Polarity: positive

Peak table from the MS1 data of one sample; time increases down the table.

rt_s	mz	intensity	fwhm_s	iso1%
898	182.964	1.2e2	14	-
898	528.409	1.1e2	5	-
898	141.981	1.1e2	4	-
898	571.455	6.8e1	12	-
898	142.991	6.3e1	21	-
898	553.520	4.9e1	5	-
898	545.470	4.1e1	5	-
898	507.462	7.9e1	10	-
899	566.546	8.2e1	4	-
899	540.532	7.8e1	2	-
899	519.458	6.0e1	6	-
899	622.603	5.7e1	14	-
899	602.539	5.5e1	9	-
899	422.356	5.1e1	5	-
900	186.981	9.8e1	4	-
900	658.495	8.7e1	7	-
900	562.511	8.7e1	16	-
900	487.370	6.0e1	4	-
900	421.346	4.8e1	5	-
900	453.406	5.9e1	17	-
900	145.953	5.6e1	6	-
900	568.556	5.2e1	3	-
900	605.556	4.9e1	7	-
900	511.490	4.4e1	7	-
901	550.518	1.0e2	6	-
901	516.437	7.5e1	14	-
901	497.462	6.7e1	4	-
901	144.984	6.5e1	13	-
901	491.430	5.5e1	3	-
901	439.379	5.0e1	11	-
901	489.398	4.1e1	7	-
901	425.374	3.8e1	8	-
901	521.465	7.6e1	3	-
901	648.613	5.2e1	5	-
901	596.583	4.5e1	4	-
901	511.392	4.3e1	4	-
901	541.425	3.7e1	9	-
902	620.243	1.0e2	10	-
902	424.363	8.8e1	6	-
902	594.577	6.9e1	5	-
902	488.400	6.0e1	9	-
902	391.289	4.1e1	5	-
902	158.969	3.8e1	5	-
902	490.426	1.0e2	29	-
902	470.453	8.8e1	6	-
902	456.443	7.5e1	5	-
902	286.905	4.7e1	3	-
902	394.343	4.0e1	7	-
902	411.348	4.0e1	5	-
903	526.417	1.2e2	30	-
903	540.541	6.6e1	4	-
903	442.427	6.4e1	7	41
903	422.361	6.0e1	5	-
903	182.962	1.4e2	6	-
903	505.437	7.7e1	18	-
903	445.306	6.7e1	9	-
903	746.540	6.1e1	15	-
903	659.502	5.6e1	3	-
903	380.323	5.5e1	11	-
903	394.338	5.0e1	17	-
904	550.508	1.2e2	3	-
904	145.956	7.2e1	12	-
904	445.313	7.0e1	16	-
904	428.407	5.0e1	9	-
904	174.961	3.8e1	7	-
904	427.384	3.7e1	7	-
904	560.496	9.7e1	15	-
904	142.992	5.7e1	6	-
904	579.539	4.8e1	5	-
904	554.438	4.8e1	5	-
904	668.584	4.3e1	4	-
904	684.582	4.3e1	5	-
904	291.245	4.3e1	6	-
904	650.643	3.8e1	4	-
904	444.340	3.7e1	5	-
905	507.452	9.0e1	4	-
905	450.390	7.4e1	3	-
905	658.479	7.1e1	4	-
905	549.498	5.6e1	4	-
905	619.575	5.1e1	5	-
905	603.542	5.0e1	7	-
905	593.554	4.7e1	6	-
905	460.369	4.5e1	7	-
905	585.480	4.5e1	13	-
905	790.560	4.1e1	7	-
905	623.614	3.8e1	8	-
905	608.589	7.2e1	18	-
905	537.495	6.6e1	5	-
905	477.403	5.9e1	10	-
905	638.618	5.4e1	7	-
905	453.768	4.5e1	4	-
905	494.805	4.1e1	5	-
905	435.357	3.5e1	5	-
906	495.459	8.6e1	4	-
906	502.415	7.5e1	4	-
906	497.472	7.2e1	3	-
906	408.347	5.6e1	11	-
906	425.360	4.9e1	4	-
906	589.525	4.8e1	6	-
906	500.399	4.0e1	3	-
906	586.434	3.7e1	4	-
906	630.573	6.1e1	11	-
906	545.460	5.6e1	13	-
906	616.565	5.5e1	4	-
906	485.371	5.3e1	14	-
906	760.547	5.1e1	15	-
906	393.310	3.6e1	9	-
907	481.446	7.4e1	4	-
907	581.556	5.5e1	11	-
907	446.353	4.0e1	11	-
907	658.490	8.5e1	8	-
907	503.420	5.5e1	4	-
907	624.622	4.9e1	5	-
907	256.911	4.4e1	9	-
907	703.521	4.3e1	23	-
907	241.884	3.6e1	15	-
908	186.979	1.4e2	71	-
908	568.557	7.4e1	8	-
908	602.545	7.0e1	7	-
908	551.512	6.9e1	2	-
908	634.594	6.9e1	4	-
908	529.411	6.9e1	9	-
908	716.523	5.4e1	13	-
908	607.569	5.3e1	6	-
908	525.499	5.3e1	4	-
908	485.471	4.8e1	19	-
908	117.959	3.6e1	3	-
908	223.987	1.3e2	109	-
908	186.978	1.2e2	3	-
908	464.408	1.1e2	58	-
908	438.381	1.1e2	3	-
908	571.449	8.1e1	6	-
908	622.605	7.7e1	7	-
908	620.589	7.6e1	5	-
908	598.493	6.6e1	4	-
908	313.901	5.0e1	36	-
908	644.583	4.3e1	15	-
908	172.986	3.8e1	21	-
909	614.474	1.3e2	6	-
909	544.470	1.0e2	18	-
909	616.448	5.4e1	13	-
909	487.374	4.7e1	3	-
909	486.382	4.6e1	11	-
909	674.624	4.5e1	7	-
909	631.570	4.3e1	4	-
909	456.438	1.0e2	9	-
909	490.419	9.6e1	4	-
909	590.544	9.6e1	13	-
909	424.359	8.3e1	3	-
909	586.513	7.6e1	9	-
909	465.401	7.5e1	13	-
909	618.573	7.3e1	18	-
909	477.405	6.3e1	9	-
909	394.332	5.6e1	6	-
909	471.454	4.8e1	12	-
909	156.992	4.5e1	22	-
909	270.276	3.9e1	3	-
910	584.477	8.6e1	6	-
910	646.593	5.8e1	6	-
910	561.501	5.7e1	13	-
910	559.477	5.5e1	2	-
910	637.614	4.4e1	11	-
910	516.436	9.3e1	5	-
910	557.455	5.7e1	5	-
910	110.018	5.3e1	44	-
910	605.562	5.2e1	7	-
911	542.431	1.0e2	6	53
911	512.505	8.7e1	7	-
911	512.398	7.7e1	25	-
911	401.274	6.5e1	13	-
911	746.532	6.0e1	9	-
911	514.421	5.1e1	8	-
911	410.342	1.0e2	20	-
911	453.403	7.9e1	13	-
911	517.434	6.1e1	7	-
911	607.578	5.6e1	4	-
911	286.900	5.5e1	11	-
911	474.396	5.5e1	3	-
911	443.327	4.7e1	5	-
911	471.462	4.6e1	18	-
911	457.450	4.0e1	9	-
911	804.587	3.7e1	4	-
912	578.545	1.2e2	18	-
912	516.443	1.0e2	14	-
912	658.500	9.6e1	5	-
912	450.391	7.5e1	13	-
912	165.991	6.0e1	28	-
912	436.374	5.8e1	4	-
912	494.796	5.4e1	9	-
912	463.393	4.7e1	5	-
912	541.427	4.1e1	5	-
912	174.962	3.7e1	3	-
912	149.956	3.5e1	5	-
912	478.425	1.4e2	49	-
912	454.420	1.3e2	4	-
912	580.558	1.3e2	18	-
912	554.439	6.6e1	5	-
912	624.623	6.0e1	7	-
912	503.427	4.7e1	8	-
912	460.378	4.0e1	10	-
